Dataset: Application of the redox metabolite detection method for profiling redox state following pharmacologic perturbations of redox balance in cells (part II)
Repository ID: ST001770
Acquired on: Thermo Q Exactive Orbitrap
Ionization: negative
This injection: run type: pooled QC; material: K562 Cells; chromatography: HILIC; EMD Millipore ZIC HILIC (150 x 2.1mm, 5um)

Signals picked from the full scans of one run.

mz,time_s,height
179.000,175,5.4e4
188.986,175,5.3e4
178.984,175,5.0e4
98.025,175,4.7e4
84.009,175,4.3e4
133.995,175,4.2e4
335.017,175,3.5e4
804.581,175,3.2e4
173.118,175,3.0e4
295.207,175,2.9e4
239.129,175,2.8e4
249.171,175,2.7e4
201.113,175,2.6e4
238.975,175,2.4e4
144.030,175,2.2e4
403.265,175,2.2e4
183.139,175,2.2e4
74.994,178,6.0e4
417.976,178,5.7e4
196.984,178,5.4e4
170.996,178,5.0e4
110.025,178,4.5e4
120.009,178,4.4e4
188.036,178,3.7e4
263.970,178,3.5e4
149.994,178,3.4e4
105.989,178,3.3e4
416.842,178,2.8e4
219.114,178,2.7e4
225.150,178,2.6e4
309.102,178,2.2e4
364.992,178,2.2e4
272.883,178,2.1e4
130.931,180,1.1e5
121.041,180,1.0e5
123.902,180,7.9e4
107.934,180,6.2e4
132.929,180,5.1e4
165.997,180,3.7e4
125.061,180,2.3e4
225.161,181,2.2e4
105.936,182,8.9e4
161.046,182,6.0e4
246.930,182,5.8e4
114.020,182,3.6e4
99.926,182,3.2e4
153.092,182,2.9e4
224.166,182,2.7e4
105.056,182,2.5e4
341.196,182,2.5e4
320.896,182,2.4e4
96.009,182,2.4e4
114.936,182,2.4e4
235.182,182,2.4e4
137.987,182,2.3e4
206.047,184,1.6e5
290.029,184,5.5e4
400.869,184,4.5e4
250.037,184,3.4e4
226.181,184,2.7e4
328.879,184,2.7e4
156.943,186,6.5e4
180.958,186,5.4e4
134.072,186,4.6e4
187.061,186,3.0e4
223.077,186,2.5e4
207.945,186,2.3e4
483.948,186,2.3e4
240.144,186,2.2e4
140.978,188,1.0e5
206.950,188,9.5e4
381.970,188,7.1e4
260.923,188,5.4e4
685.205,188,4.3e4
198.990,188,4.2e4
170.082,188,3.8e4
123.009,188,3.4e4
586.857,188,2.8e4
409.167,188,2.8e4
249.171,188,2.3e4
180.996,188,2.2e4
415.024,191,9.8e4
152.971,191,9.3e4
480.892,191,8.2e4
222.915,191,5.7e4
72.993,191,3.7e4
191.108,191,3.4e4
113.024,191,2.8e4
259.107,191,2.7e4
189.068,191,2.6e4
286.923,191,2.2e4
480.996,192,4.1e4
342.599,192,2.2e4
375.032,193,2.2e5
176.039,193,1.2e5
334.897,193,9.2e4
176.021,193,7.8e4
306.965,193,6.7e4
219.969,193,6.0e4
151.964,193,5.9e4
392.987,193,5.2e4
144.976,193,4.7e4
218.985,193,4.2e4
224.916,193,3.3e4
220.937,193,2.9e4
440.945,193,2.9e4
121.983,193,2.8e4
136.041,193,2.7e4
327.986,193,2.5e4
379.007,193,2.4e4
227.129,193,2.4e4
284.868,193,2.2e4
391.006,193,2.2e4
130.096,193,2.2e4
312.011,195,1.0e5
90.971,195,7.2e4
367.971,195,7.1e4
172.958,195,6.2e4
183.103,195,3.9e4
259.985,195,3.5e4
125.024,195,2.7e4
520.988,195,2.6e4
267.124,195,2.5e4
462.901,195,2.3e4
227.166,195,2.3e4
293.143,195,2.2e4
377.984,197,6.4e4
170.997,197,6.3e4
272.019,197,6.2e4
166.016,197,4.4e4
159.066,197,4.0e4
280.207,197,3.2e4
363.109,197,3.0e4
144.067,197,3.0e4
440.861,197,2.9e4
250.153,197,2.8e4
226.181,197,2.7e4
520.883,197,2.7e4
242.104,197,2.2e4
398.953,199,1.4e5
262.974,199,7.2e4
105.960,199,4.2e4
194.082,199,4.0e4
272.883,199,3.2e4
242.221,199,3.1e4
516.182,199,2.9e4
150.987,199,2.8e4
240.144,199,2.6e4
280.237,199,2.4e4
238.975,199,2.4e4
249.171,199,2.3e4
321.001,199,2.2e4
228.127,201,1.6e5
468.954,201,9.4e4
351.102,201,9.2e4
117.056,201,7.7e4
196.025,201,6.9e4
415.010,201,5.8e4
166.023,201,5.4e4
126.976,201,4.5e4
373.084,201,4.5e4
396.999,201,4.0e4
412.010,201,3.1e4
288.109,201,3.0e4
309.109,201,2.4e4
221.082,201,2.4e4
245.039,201,2.3e4
274.984,204,1.2e5
124.992,204,1.2e5
200.174,204,8.4e4
155.108,204,7.3e4
308.116,204,6.5e4
316.890,204,6.0e4
260.129,204,4.2e4
396.948,204,4.1e4
198.955,204,3.8e4
570.859,204,3.3e4
262.908,204,3.1e4
309.174,204,2.6e4
355.099,204,2.6e4
265.164,204,2.5e4
298.247,204,2.3e4
506.910,204,2.3e4
554.885,206,1.9e5
117.019,206,1.4e5
145.051,206,5.9e4
224.083,206,5.0e4
229.135,206,4.8e4
283.256,206,4.4e4
371.067,206,4.1e4
269.212,206,4.0e4
422.941,206,3.6e4
440.945,206,3.4e4
686.209,206,3.1e4
660.849,206,3.0e4
351.162,206,2.5e4
548.844,207,3.4e4
319.970,208,2.3e5
920.832,208,1.5e5
504.886,208,7.7e4
406.926,208,7.0e4
694.894,208,6.1e4
466.917,208,5.8e4
168.030,208,4.6e4
451.918,208,3.9e4
661.012,208,3.5e4
335.017,208,3.3e4
122.003,210,1.1e5
71.014,210,7.8e4
489.914,210,7.3e4
268.046,210,5.5e4
672.910,210,4.1e4
298.157,210,3.9e4
637.965,210,3.8e4
430.940,211,1.4e5
302.967,211,7.8e4
898.850,212,2.4e5
139.964,212,1.4e5
123.986,212,1.4e5
375.940,212,1.1e5
532.901,212,9.2e4
195.004,212,8.5e4
638.028,212,8.4e4
342.097,212,7.5e4
137.036,212,7.4e4
426.701,212,4.7e4
170.958,214,2.4e5
185.961,214,2.3e5
111.994,214,1.5e5
856.885,214,1.5e5
185.969,214,1.4e5
106.736,214,1.4e5
450.915,214,1.3e5
92.014,214,1.1e5
293.953,214,1.0e5
384.943,214,9.5e4
490.908,214,7.7e4
267.233,214,7.3e4
255.089,214,6.2e4
660.009,214,6.1e4
241.144,214,5.9e4
166.051,214,5.5e4
168.984,217,2.2e5
261.959,217,2.0e5
426.976,217,1.9e5
153.989,217,1.9e5
138.968,217,1.3e5
136.994,217,1.3e5
153.007,217,1.1e5
235.134,217,6.9e4
524.868,217,6.7e4
248.973,217,5.7e4
150.056,217,5.7e4
594.878,217,5.6e4
294.135,217,5.6e4
223.028,217,5.4e4
335.947,217,5.0e4
114.968,219,1.8e5
177.023,219,1.8e5
449.922,219,1.6e5
212.965,219,1.6e5
127.972,219,1.4e5
124.987,219,1.0e5
291.950,219,7.8e4
290.105,219,6.9e4
422.941,219,4.7e4
672.909,219,4.4e4
150.990,221,2.2e5
112.987,221,1.3e5
383.951,221,7.8e4
239.060,221,6.9e4
428.903,221,6.9e4
522.911,221,6.8e4
238.109,221,5.7e4
308.960,221,5.1e4
129.056,223,1.3e5
333.092,223,1.2e5
343.968,224,8.9e4
492.896,225,9.3e4
432.921,225,8.9e4
496.887,226,2.0e5
235.170,227,2.2e5
531.943,227,1.9e5
606.054,228,1.0e5
493.273,229,2.3e5
394.877,233,2.1e5
606.054,266,2.4e5
258.091,266,2.1e5
279.233,266,2.1e5
418.942,266,1.8e5
345.001,266,1.1e5
815.924,268,1.8e5
228.979,268,1.8e5
253.218,268,1.5e5
250.145,268,1.1e5
661.123,268,7.0e4
256.237,269,1.8e5
184.961,270,2.0e5
297.153,270,1.8e5
269.249,270,1.7e5
93.035,270,1.5e5
235.171,270,1.4e5
394.916,270,1.3e5
828.897,270,1.1e5
123.015,270,1.1e5
297.244,270,9.4e4
506.949,272,2.4e5
284.268,272,1.3e5
154.088,272,1.2e5
265.148,272,9.7e4
382.965,272,9.0e4
307.004,272,8.6e4
239.060,272,8.2e4
242.176,272,8.1e4
395.055,272,7.6e4
223.028,272,7.0e4
492.896,273,1.1e5
531.944,273,9.8e4
151.040,274,1.4e5
249.150,274,1.4e5
182.010,274,9.4e4
213.186,274,8.0e4
90.327,274,7.6e4
399.961,274,6.3e4
118.005,276,2.4e5
432.921,276,1.5e5
167.058,276,1.4e5
235.134,276,7.2e4
394.885,276,6.2e4
220.147,276,5.2e4
225.997,276,4.8e4
267.233,276,4.8e4
460.332,276,4.6e4
258.092,276,3.9e4
130.051,279,1.9e5
343.968,279,1.8e5
177.092,279,1.8e5
179.989,279,1.3e5
457.943,279,1.2e5
628.038,279,9.9e4
248.973,279,8.4e4
229.993,279,8.3e4
474.938,279,7.1e4
428.933,279,6.7e4
223.134,279,3.2e4
856.890,281,1.9e5
148.994,281,9.1e4
340.204,281,8.7e4
607.056,281,7.0e4
458.936,281,4.9e4
257.996,283,2.0e5
115.040,283,1.5e5
174.099,283,1.5e5
561.992,283,1.1e5
147.045,283,1.0e5
99.009,283,9.7e4
102.056,283,8.9e4
170.092,283,7.4e4
137.036,283,5.0e4
221.118,283,4.4e4
283.256,283,4.2e4
134.073,283,3.9e4
144.067,285,9.9e4
134.047,285,9.6e4
450.923,285,7.1e4
238.109,285,7.0e4
472.914,285,4.9e4
373.961,285,4.6e4
538.884,285,4.0e4
236.105,285,3.5e4
294.135,285,3.5e4
224.083,285,3.0e4
166.018,287,2.4e5
336.328,287,1.1e5
144.111,287,1.1e5
207.139,287,7.4e4
395.015,287,6.6e4
236.125,287,5.5e4
530.019,287,3.9e4
522.912,289,1.5e5
105.046,289,1.3e5
278.983,289,6.3e4
228.205,289,6.2e4
122.033,289,5.9e4
336.020,289,4.5e4
152.035,289,4.0e4
173.007,289,3.8e4
394.761,289,3.7e4
802.934,292,2.3e5
167.035,292,2.1e5
178.992,292,9.7e4
84.332,292,9.0e4
95.014,292,8.1e4
84.331,292,7.3e4
292.192,292,6.2e4
135.045,292,5.6e4
320.007,292,5.6e4
313.165,292,4.1e4
576.918,292,4.1e4
309.102,292,3.9e4
